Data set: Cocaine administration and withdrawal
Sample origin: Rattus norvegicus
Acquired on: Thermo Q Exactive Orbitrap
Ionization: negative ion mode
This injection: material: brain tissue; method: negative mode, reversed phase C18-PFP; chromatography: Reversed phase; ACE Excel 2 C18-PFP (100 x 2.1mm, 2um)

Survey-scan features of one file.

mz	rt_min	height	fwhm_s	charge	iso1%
309.2	4.96	1.3e4	9	-	-
931.7	4.96	9.7e3	3	-	-
319.3	4.96	2.3e4	2	1	26
339.3	4.96	2.0e4	2	-	-
399.2	4.97	1.7e4	2	-	-
207.1	4.97	1.0e4	3	-	-
250.9	4.97	8.7e3	4	-	-
389.2	4.97	8.6e3	2	-	-
457.4	4.97	7.2e3	4	-	-
203.1	4.97	7.1e3	2	-	-
449.2	4.98	2.6e4	2	1	39
474.6	4.98	2.6e4	4	-	-
369.1	4.98	2.0e4	2	-	-
400.4	4.98	1.8e4	3	1	35
380.2	4.98	1.4e4	2	-	-
382.2	4.98	8.7e3	3	-	-
476.4	4.98	7.9e3	2	-	-
357.1	4.98	7.4e3	5	-	-
583.4	4.98	6.8e3	3	-	-
454.3	4.98	6.6e3	6	-	-
248.2	4.99	2.8e4	3	-	-
519.2	4.99	2.5e4	3	1	36
325.2	4.99	1.9e4	3	-	-
536.3	4.99	1.7e4	2	1	41
277.1	4.99	1.0e4	2	-	-
517.4	4.99	9.6e3	2	-	-
625.2	4.99	8.6e3	2	-	-
792.2	4.99	6.4e3	5	-	-
814.5	4.99	6.3e3	3	-	-
579.9	4.99	6.2e3	5	-	-
195.1	4.99	3.0e4	2	-	-
918.4	4.99	1.2e4	2	-	-
329.3	4.99	1.1e4	2	-	-
602.3	4.99	8.4e3	2	-	-
368.3	4.99	7.5e3	4	-	-
486.3	4.99	6.7e3	3	-	-
432.5	4.99	6.3e3	3	-	-
374.3	4.99	5.8e3	3	-	-
464.5	5.00	2.5e4	2	1	43
343.4	5.00	2.4e4	2	1	38
